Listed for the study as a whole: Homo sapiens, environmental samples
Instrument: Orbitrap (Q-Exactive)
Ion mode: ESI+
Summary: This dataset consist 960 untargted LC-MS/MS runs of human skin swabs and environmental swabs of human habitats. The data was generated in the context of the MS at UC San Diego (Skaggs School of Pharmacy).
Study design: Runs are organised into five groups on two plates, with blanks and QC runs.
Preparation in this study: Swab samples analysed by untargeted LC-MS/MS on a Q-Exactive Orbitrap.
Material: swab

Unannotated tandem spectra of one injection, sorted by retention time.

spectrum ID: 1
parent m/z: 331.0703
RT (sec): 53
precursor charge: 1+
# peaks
86.098:12
91.911:2
98.070:2
99.046:3
102.093:3
105.035:4
139.041:3
149.062:64
150.065:3
159.035:4
179.036:3
181.052:2
185.016:27
199.065:3
203.005:10
203.026:100
204.029:3
205.906:2
217.077:5
221.037:57
233.055:3
313.136:4
315.057:4
331.070:29
$$$$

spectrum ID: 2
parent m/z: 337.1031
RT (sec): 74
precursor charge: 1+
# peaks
84.082:5
155.808:5
181.083:56
184.170:100
$$$$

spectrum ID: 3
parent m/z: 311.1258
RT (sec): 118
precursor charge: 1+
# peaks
89.060:2
95.051:3
99.046:3
133.087:2
151.039:5
183.080:5
199.075:2
201.046:6
209.099:2
211.075:100
212.079:19
213.083:2
225.091:15
235.079:3
237.092:3
247.112:2
249.091:4
251.107:8
252.114:2
253.086:21
254.089:4
257.095:4
269.121:4
275.106:9
276.114:2
293.122:4
$$$$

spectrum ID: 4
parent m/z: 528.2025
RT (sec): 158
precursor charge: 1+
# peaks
140.047:2
155.070:4
181.049:100
182.053:11
199.060:8
325.091:7
343.102:6
$$$$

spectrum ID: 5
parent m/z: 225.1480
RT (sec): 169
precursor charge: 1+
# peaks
81.070:11
93.070:14
95.050:13
95.086:14
97.065:11
99.044:34
99.081:11
107.086:18
109.065:15
109.101:27
111.081:10
119.086:14
121.101:17
123.081:24
125.096:16
127.075:10
133.101:14
137.096:28
147.117:11
149.096:24
151.112:14
167.070:10
167.107:24
189.127:14
207.138:100
208.142:19
209.153:13
225.146:66
$$$$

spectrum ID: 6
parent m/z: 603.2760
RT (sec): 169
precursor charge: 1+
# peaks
165.091:3
181.049:2
207.102:2
227.058:14
245.069:78
246.073:9
263.080:49
264.083:6
415.164:100
416.167:23
417.168:3
$$$$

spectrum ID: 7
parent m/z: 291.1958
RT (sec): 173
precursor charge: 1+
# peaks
81.070:57
85.065:53
93.070:57
95.050:50
95.086:75
99.044:100
105.070:56
107.087:75
109.065:66
109.101:52
119.086:60
121.103:49
123.044:45
123.082:93
125.098:80
127.076:44
127.113:70
133.101:60
135.082:61
139.039:56
145.101:56
147.119:49
149.098:64
163.112:72
189.128:49
273.189:48
275.106:67
291.200:96
$$$$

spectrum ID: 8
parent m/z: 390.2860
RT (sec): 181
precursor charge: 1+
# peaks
85.065:2
95.050:2
99.044:4
107.087:4
109.066:3
123.080:3
125.098:6
127.076:2
143.108:2
149.023:100
149.098:2
150.027:5
163.112:2
167.034:10
209.154:2
273.185:2
291.195:4
309.205:5
327.216:2
$$$$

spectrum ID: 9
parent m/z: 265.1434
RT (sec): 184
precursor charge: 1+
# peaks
81.071:21
85.065:20
93.070:32
95.051:41
95.086:26
99.045:52
101.060:19
105.071:21
107.086:34
109.065:36
119.086:25
121.066:25
121.103:23
123.082:31
133.101:20
135.082:21
145.103:22
149.096:26
161.098:26
167.107:21
191.106:23
205.122:25
209.118:19
231.138:20
247.137:32
249.112:31
249.149:35
265.146:100
$$$$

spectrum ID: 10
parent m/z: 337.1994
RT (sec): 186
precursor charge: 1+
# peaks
81.071:6
83.050:4
85.065:4
93.070:7
95.050:8
95.086:6
97.065:6
99.044:9
105.070:5
107.086:7
109.065:10
111.081:6
119.086:6
121.101:5
123.081:7
125.096:8
133.101:5
135.081:7
137.096:7
149.096:5
151.114:4
153.091:6
163.114:5
165.091:4
167.109:4
319.194:4
321.174:5
337.198:100
$$$$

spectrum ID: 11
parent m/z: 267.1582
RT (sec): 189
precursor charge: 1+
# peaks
81.070:32
93.070:24
95.050:24
95.086:25
97.065:21
99.044:38
105.034:41
105.070:20
107.086:26
109.065:27
119.086:28
121.101:23
123.081:42
123.117:22
127.076:20
133.101:20
137.096:22
145.101:24
151.075:39
152.083:25
166.063:22
167.106:21
183.101:54
191.107:27
209.117:34
233.153:30
249.148:40
267.157:100
$$$$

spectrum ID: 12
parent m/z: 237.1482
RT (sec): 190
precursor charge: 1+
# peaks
81.070:30
93.070:32
95.050:30
95.086:31
99.044:32
99.081:29
105.070:23
107.086:26
109.065:47
111.081:26
119.087:24
121.101:27
123.081:40
125.096:21
131.086:23
133.101:25
139.075:61
141.091:22
149.096:28
151.075:46
153.091:26
161.096:26
186.062:27
219.102:21
219.138:57
221.117:25
221.153:24
237.147:100
$$$$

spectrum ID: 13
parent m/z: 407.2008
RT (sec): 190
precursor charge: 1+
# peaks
85.066:40
93.070:51
95.050:56
95.086:54
97.065:45
99.044:100
105.071:44
107.086:62
109.066:70
111.081:42
119.086:47
121.066:38
123.080:81
125.096:99
127.077:48
135.081:62
137.062:39
137.096:42
139.077:37
149.098:48
153.092:51
163.112:48
165.091:47
181.049:54
208.076:42
251.125:94
389.192:94
391.208:49
$$$$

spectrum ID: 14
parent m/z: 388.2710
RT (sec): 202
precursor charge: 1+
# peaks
81.070:46
83.050:54
93.071:35
95.050:49
95.086:40
97.065:48
99.044:84
101.060:45
107.086:74
109.065:57
109.102:39
111.081:45
123.044:53
123.081:52
125.096:100
127.112:42
133.101:38
135.080:39
137.060:66
143.107:60
163.112:46
167.070:76
177.055:55
181.050:97
209.080:68
291.195:40
307.190:54
325.207:36
$$$$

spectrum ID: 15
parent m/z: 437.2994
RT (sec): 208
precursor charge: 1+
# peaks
81.071:2
93.071:2
95.049:3
95.086:3
97.065:3
99.044:3
107.086:4
109.065:3
109.102:3
111.082:2
119.087:2
121.101:3
123.043:3
123.081:4
125.096:3
127.075:3
135.081:3
137.097:2
149.097:2
153.093:2
165.092:2
167.070:3
167.108:2
205.088:2
379.214:2
419.283:5
420.287:2
437.293:100
$$$$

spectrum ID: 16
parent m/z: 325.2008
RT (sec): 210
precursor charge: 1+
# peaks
81.070:35
83.050:39
91.055:39
93.070:41
95.087:49
97.065:44
99.044:60
107.086:46
109.066:38
111.081:36
119.086:32
121.101:34
123.081:60
125.096:43
127.075:30
127.113:34
133.101:31
135.080:38
137.060:37
137.096:33
149.096:34
153.091:34
155.107:32
163.112:52
183.102:38
249.185:32
289.180:40
325.204:100
$$$$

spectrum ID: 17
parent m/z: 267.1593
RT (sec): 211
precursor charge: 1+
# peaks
81.070:58
85.066:39
93.071:55
95.086:60
97.065:41
99.044:60
105.070:39
107.086:63
109.065:53
109.101:38
111.081:44
119.087:37
121.101:50
123.081:50
125.096:36
127.076:35
131.087:39
133.101:42
145.103:37
149.096:35
163.111:42
181.125:37
191.107:38
209.117:53
231.138:40
233.153:42
249.148:46
267.162:100
$$$$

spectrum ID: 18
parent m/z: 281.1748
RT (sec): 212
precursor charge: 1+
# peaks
81.070:52
83.050:35
85.065:40
93.070:53
95.050:53
95.086:60
97.066:41
99.044:85
107.051:57
107.086:51
109.065:57
109.102:35
111.081:36
119.086:35
123.081:55
125.096:36
127.076:34
127.112:100
133.103:35
135.081:40
137.096:44
149.096:43
155.107:56
165.091:46
177.091:56
245.154:63
263.168:63
281.173:71
$$$$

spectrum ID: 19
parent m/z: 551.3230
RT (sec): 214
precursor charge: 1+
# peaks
81.071:4
89.060:7
95.050:5
95.086:4
99.044:5
107.086:4
109.065:4
121.102:4
123.081:4
125.096:7
133.087:4
135.081:4
137.059:8
147.117:4
163.076:4
167.071:4
181.049:9
184.073:9
251.125:5
309.170:4
335.182:6
393.228:4
435.234:6
493.278:7
533.312:7
534.317:4
535.326:4
551.321:100
$$$$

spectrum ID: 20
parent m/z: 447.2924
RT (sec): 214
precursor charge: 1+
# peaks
81.070:2
83.050:1
85.066:1
93.070:2
95.051:2
95.086:3
97.103:1
99.044:3
107.087:3
109.066:1
109.101:2
111.081:1
121.103:1
123.082:2
125.096:3
133.101:1
135.082:1
149.096:1
151.077:1
153.093:1
165.091:1
189.115:1
213.115:1
227.128:2
245.139:2
333.173:2
431.235:2
447.292:100
$$$$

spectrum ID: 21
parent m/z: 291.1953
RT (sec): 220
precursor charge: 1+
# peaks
81.070:79
93.070:73
95.050:49
95.086:86
99.045:63
105.070:57
107.087:94
109.065:74
109.101:70
119.087:66
121.103:58
123.082:78
125.098:68
127.112:54
131.087:47
133.103:64
135.080:82
137.096:45
145.101:76
147.117:68
149.096:69
151.112:44
159.117:43
163.114:59
165.093:42
205.126:56
273.186:96
275.205:100
$$$$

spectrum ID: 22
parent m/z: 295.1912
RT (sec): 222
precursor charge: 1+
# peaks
81.071:70
93.070:90
95.086:74
99.044:88
99.081:60
105.070:48
107.050:54
107.086:82
109.065:100
111.081:57
119.086:59
121.101:67
123.081:68
125.096:86
127.076:73
133.065:64
133.101:70
135.044:58
137.060:71
149.096:55
151.112:58
153.091:71
167.107:49
209.117:68
225.091:53
259.173:52
277.185:57
295.193:68
$$$$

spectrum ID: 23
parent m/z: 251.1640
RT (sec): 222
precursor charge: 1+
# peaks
81.070:40
85.065:39
93.070:100
95.049:25
95.086:39
97.065:20
99.045:35
105.070:37
107.086:50
109.065:47
109.101:26
111.081:36
119.086:31
121.101:23
123.081:53
125.060:21
125.096:47
133.101:71
135.081:27
145.101:28
147.117:38
149.098:21
151.112:53
169.122:41
175.112:42
209.118:22
233.153:40
251.163:95
$$$$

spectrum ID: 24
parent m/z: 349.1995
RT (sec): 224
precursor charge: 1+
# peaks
81.071:2
93.070:3
95.051:2
95.086:2
99.045:6
101.060:3
107.086:3
109.065:3
109.101:2
111.081:2
119.086:3
121.101:2
123.081:3
125.060:2
125.096:6
133.101:2
149.096:3
165.093:2
167.107:3
183.102:4
189.128:3
209.117:3
251.125:3
293.175:3
315.195:3
331.195:2
333.205:6
349.198:100
$$$$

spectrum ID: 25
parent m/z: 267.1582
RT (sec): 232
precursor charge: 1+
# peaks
81.070:15
85.065:10
93.071:16
95.050:12
95.087:18
97.065:11
99.045:19
105.070:9
107.086:18
109.065:15
109.102:12
111.081:12
119.087:12
121.101:17
123.082:16
125.096:14
133.101:13
135.081:11
147.119:10
149.096:10
191.110:9
207.141:9
209.117:18
231.138:12
233.153:10
249.148:17
249.189:9
267.157:100
$$$$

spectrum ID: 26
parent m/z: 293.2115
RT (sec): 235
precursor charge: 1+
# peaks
81.070:77
91.056:70
93.070:71
95.051:57
95.086:100
99.044:79
99.082:58
105.071:90
107.086:90
109.066:55
109.103:67
117.070:51
119.086:64
121.101:74
123.081:88
125.098:67
127.114:57
131.086:44
133.101:58
137.096:50
147.044:68
147.117:60
149.096:67
151.112:70
233.133:70
275.205:81
277.221:58
293.216:91
$$$$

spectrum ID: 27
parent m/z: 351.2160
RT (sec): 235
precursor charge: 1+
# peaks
81.070:10
85.066:7
93.070:11
95.050:7
95.086:14
97.065:8
99.045:15
107.087:13
109.066:11
109.103:8
111.082:7
119.086:8
121.103:10
123.082:13
125.098:17
127.075:7
133.101:7
135.082:10
137.096:8
145.088:10
149.096:10
153.091:8
165.093:9
167.109:7
189.115:8
209.117:7
333.212:10
351.214:100
$$$$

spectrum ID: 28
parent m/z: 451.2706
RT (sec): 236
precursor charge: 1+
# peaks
81.070:6
83.051:4
93.070:5
95.050:5
95.086:5
99.046:9
107.086:7
109.065:6
109.102:4
111.082:4
123.045:4
123.081:6
125.096:10
133.103:4
137.061:6
137.096:4
149.096:5
165.091:7
183.102:4
227.131:4
249.147:6
251.130:4
309.168:7
335.188:4
393.223:4
419.241:5
433.258:8
451.269:100
$$$$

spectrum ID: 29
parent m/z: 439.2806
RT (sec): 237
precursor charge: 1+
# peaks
81.070:4
83.050:2
85.066:3
93.071:5
95.050:4
95.086:5
97.066:3
99.044:6
107.086:5
109.065:5
109.103:3
111.081:4
119.087:3
121.103:3
123.045:3
123.082:5
125.096:6
127.077:4
133.103:3
135.082:3
137.098:3
149.098:3
153.091:4
163.114:3
165.093:3
167.109:3
183.104:3
439.278:100
$$$$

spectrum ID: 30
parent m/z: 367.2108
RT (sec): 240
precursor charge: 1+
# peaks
81.070:20
93.070:25
95.050:18
95.087:22
97.065:16
99.044:54
107.086:24
109.065:26
109.102:16
111.081:20
119.086:18
121.101:13
123.082:24
125.098:15
133.101:15
135.081:18
137.096:15
145.102:15
149.096:20
153.093:16
163.112:16
165.093:15
167.107:17
183.102:14
205.122:18
223.133:18
349.201:20
367.209:100
$$$$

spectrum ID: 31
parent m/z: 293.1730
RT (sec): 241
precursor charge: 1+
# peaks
81.070:63
93.070:100
95.050:52
95.086:98
99.045:93
99.081:59
105.070:65
107.086:98
109.065:59
109.101:50
111.081:67
119.086:67
121.103:58
123.044:62
123.081:93
125.098:66
127.112:73
133.101:65
135.080:59
135.117:46
137.096:46
147.117:75
149.096:75
151.112:60
159.119:51
183.103:46
189.127:47
275.205:68
$$$$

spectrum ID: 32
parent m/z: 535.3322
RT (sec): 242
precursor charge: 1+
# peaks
81.071:3
93.070:4
95.050:4
95.087:3
97.066:3
99.045:4
107.086:5
109.065:5
109.102:3
119.086:4
123.081:4
125.096:7
133.102:3
137.060:7
143.108:3
149.096:4
165.092:3
249.149:3
251.125:5
309.167:5
335.182:6
379.213:4
393.229:3
401.218:4
419.243:5
477.283:5
517.318:5
535.329:100
$$$$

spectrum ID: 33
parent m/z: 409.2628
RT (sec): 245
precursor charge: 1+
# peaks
81.071:26
83.050:25
85.065:20
93.070:32
95.050:22
95.087:30
97.065:19
99.044:40
101.060:30
107.086:48
109.066:30
109.103:27
111.082:16
119.086:22
121.101:25
123.081:29
125.096:37
127.112:27
133.103:19
135.082:19
149.096:20
153.091:18
155.107:21
163.112:19
165.091:17
205.122:24
211.094:22
409.263:100
$$$$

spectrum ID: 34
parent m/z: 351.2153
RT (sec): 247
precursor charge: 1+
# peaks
81.070:3
85.065:2
93.070:4
95.050:3
95.086:4
99.046:4
107.087:4
109.065:3
109.103:3
111.082:2
119.087:2
121.103:2
123.081:4
125.098:4
133.103:2
147.119:2
149.098:2
151.077:2
151.112:2
153.093:2
165.093:2
167.109:2
183.104:2
195.103:2
230.143:2
315.200:2
333.210:3
351.214:100
$$$$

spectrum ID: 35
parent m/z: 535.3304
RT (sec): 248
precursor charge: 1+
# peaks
83.086:4
93.070:6
95.050:5
95.086:6
99.044:6
107.086:9
109.065:6
111.082:4
119.087:4
121.102:4
123.080:5
125.096:10
133.102:4
135.081:5
137.060:7
149.096:5
153.091:5
184.075:4
227.128:5
309.167:5
333.207:4
335.182:9
379.209:5
393.227:5
419.240:10
477.284:7
517.319:5
535.328:100
$$$$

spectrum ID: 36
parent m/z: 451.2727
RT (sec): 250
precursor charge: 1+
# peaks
81.070:10
85.066:8
93.070:9
95.050:9
95.086:13
97.066:9
97.102:8
99.044:12
107.086:14
109.065:10
109.102:11
111.081:11
119.087:8
123.043:7
123.081:15
125.096:10
133.102:8
135.082:7
137.060:13
137.098:7
149.096:11
153.092:8
163.113:8
165.091:11
227.130:9
351.213:10
433.254:10
451.271:100
$$$$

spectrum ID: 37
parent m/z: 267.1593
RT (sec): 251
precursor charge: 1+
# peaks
81.070:77
85.065:64
93.070:76
95.050:53
95.086:87
97.065:49
99.046:100
99.081:58
105.071:44
107.087:76
109.066:62
109.101:50
119.086:51
121.101:92
123.082:64
125.060:48
125.096:41
133.101:56
135.082:48
145.101:42
149.098:50
167.107:52
191.107:52
209.120:57
231.138:65
249.148:81
251.201:43
267.157:86
$$$$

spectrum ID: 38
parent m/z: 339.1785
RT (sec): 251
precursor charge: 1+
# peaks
81.070:28
83.050:14
93.071:27
95.051:14
95.087:28
97.066:15
99.045:26
105.070:18
107.086:38
109.065:23
109.103:18
111.082:23
119.086:20
121.103:22
123.081:34
125.096:29
133.103:15
135.082:14
135.118:17
137.060:23
149.060:38
149.098:17
151.077:14
153.091:21
165.093:16
167.107:24
303.200:15
339.178:100
$$$$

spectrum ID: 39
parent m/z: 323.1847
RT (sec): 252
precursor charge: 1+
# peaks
81.071:70
85.066:39
93.070:64
95.050:56
95.086:73
99.044:55
99.082:46
105.071:37
107.049:54
107.086:69
109.066:58
109.102:47
119.086:55
121.103:38
123.081:65
125.096:50
133.065:44
135.082:42
137.096:39
147.082:36
149.062:46
149.098:40
151.112:41
153.091:68
161.096:48
289.180:58
307.195:50
323.188:100
$$$$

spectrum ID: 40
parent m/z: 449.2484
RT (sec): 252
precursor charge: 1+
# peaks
81.071:45
83.051:39
93.071:39
95.050:50
95.087:50
97.103:39
99.045:68
105.070:43
107.086:66
109.066:38
111.082:35
121.103:35
123.082:68
125.096:72
133.065:100
133.103:37
134.070:54
135.082:35
137.060:51
165.093:50
183.104:38
189.114:41
191.108:36
193.123:63
227.131:53
249.151:37
333.100:42
415.242:36
$$$$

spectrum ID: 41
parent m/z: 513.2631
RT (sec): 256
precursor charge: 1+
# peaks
81.070:6
93.070:7
95.050:8
95.087:8
97.065:6
99.044:11
107.086:12
109.066:10
109.103:6
111.082:6
119.086:7
123.081:10
125.098:14
127.077:7
127.112:6
133.103:6
147.117:6
149.096:6
153.093:7
165.093:6
167.106:6
183.102:8
209.118:6
241.108:9
295.157:13
441.211:12
461.340:6
513.267:100
$$$$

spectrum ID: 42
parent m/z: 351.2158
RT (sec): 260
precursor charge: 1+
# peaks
79.056:12
81.070:20
85.066:20
93.070:34
95.051:16
95.086:33
97.065:16
99.044:32
99.081:19
107.086:27
109.066:25
109.102:18
111.081:24
119.086:19
121.101:23
123.082:31
125.096:28
131.087:13
133.101:19
135.081:19
137.098:15
145.103:13
147.119:15
149.098:18
151.112:19
163.111:19
333.206:31
351.215:100
$$$$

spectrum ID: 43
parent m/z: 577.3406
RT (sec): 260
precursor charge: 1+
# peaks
81.070:15
83.087:9
85.066:9
93.071:12
95.051:13
95.087:13
97.103:10
99.046:13
105.071:9
107.086:16
109.065:13
111.082:10
121.103:9
123.081:11
125.096:25
133.101:14
151.114:9
175.099:10
201.128:11
213.112:11
227.131:10
363.214:13
437.250:13
461.257:9
463.267:22
505.335:10
521.317:9
577.337:100
$$$$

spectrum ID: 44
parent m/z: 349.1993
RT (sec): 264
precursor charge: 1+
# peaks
81.071:16
85.066:8
93.071:15
95.050:12
95.086:16
99.046:16
99.082:10
105.071:10
107.087:16
109.066:14
109.102:13
111.082:10
119.086:13
121.103:10
123.082:13
125.098:17
133.103:14
135.080:12
145.103:9
149.098:9
151.114:9
163.114:9
165.093:8
167.109:8
193.125:8
251.130:8
333.210:17
349.199:100
$$$$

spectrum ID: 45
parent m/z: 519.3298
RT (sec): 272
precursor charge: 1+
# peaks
79.056:6
81.070:10
83.051:6
93.071:8
95.051:7
95.086:10
97.066:5
97.103:6
99.045:6
105.071:6
107.087:12
109.065:7
109.103:6
111.082:5
119.086:7
121.103:8
123.082:6
125.098:14
133.103:6
135.082:6
147.119:5
149.096:7
151.114:6
153.093:6
161.098:5
163.114:5
461.290:7
519.337:100
$$$$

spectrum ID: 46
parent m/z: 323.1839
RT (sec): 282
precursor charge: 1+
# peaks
81.071:31
93.071:45
95.086:41
99.046:27
99.081:35
107.087:41
109.065:28
109.101:31
119.086:25
121.102:29
123.081:34
125.098:27
133.101:29
135.082:35
135.119:23
145.101:24
147.119:31
149.096:27
151.076:25
153.093:43
161.098:21
163.112:30
193.125:23
207.141:28
289.185:31
289.221:38
305.217:26
323.188:100
$$$$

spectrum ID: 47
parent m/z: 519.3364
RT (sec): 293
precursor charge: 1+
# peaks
81.071:9
83.050:5
93.070:10
95.049:6
95.086:10
97.065:6
99.081:5
105.070:6
107.086:13
109.065:8
109.102:10
111.082:5
119.086:7
121.101:8
123.081:7
125.096:13
127.113:5
133.102:5
135.081:7
137.060:13
149.096:7
151.113:5
153.091:6
165.093:5
177.054:7
184.073:11
189.113:5
519.334:100
$$$$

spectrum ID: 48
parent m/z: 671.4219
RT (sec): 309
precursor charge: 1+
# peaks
81.070:81
83.086:44
89.060:40
93.071:57
95.050:39
95.087:91
97.102:44
99.045:46
101.061:38
107.086:100
109.065:42
109.102:82
111.081:38
119.086:42
121.101:55
123.081:51
125.096:96
133.101:51
135.117:40
145.101:47
147.117:37
149.096:59
151.112:45
153.091:37
167.107:39
189.115:43
227.131:62
313.273:74
$$$$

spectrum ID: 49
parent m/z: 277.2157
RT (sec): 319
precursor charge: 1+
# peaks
79.055:35
81.034:13
81.070:100
83.086:17
91.055:23
93.070:72
95.050:18
95.086:100
99.081:25
105.070:27
107.086:55
109.065:13
109.101:45
119.086:24
121.101:50
123.117:25
131.086:14
133.101:24
135.117:53
137.133:18
147.117:19
149.023:34
149.133:25
151.112:32
161.132:19
173.132:14
179.143:42
235.169:13
$$$$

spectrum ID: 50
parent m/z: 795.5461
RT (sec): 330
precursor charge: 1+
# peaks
81.071:1
83.087:1
89.060:1
93.071:1
95.051:1
95.087:1
97.103:1
107.086:1
109.066:1
109.103:1
119.087:1
121.102:1
123.082:1
125.096:1
133.086:1
133.103:1
135.119:1
151.114:1
153.093:1
184.073:1
189.114:1
227.131:1
795.544:100
$$$$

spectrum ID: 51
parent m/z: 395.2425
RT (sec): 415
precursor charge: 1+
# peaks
85.077:5
90.978:5
132.079:3
173.013:4
174.992:4
194.132:4
206.120:4
303.234:14
349.196:7
349.234:41
350.242:11
362.006:4
395.241:100
$$$$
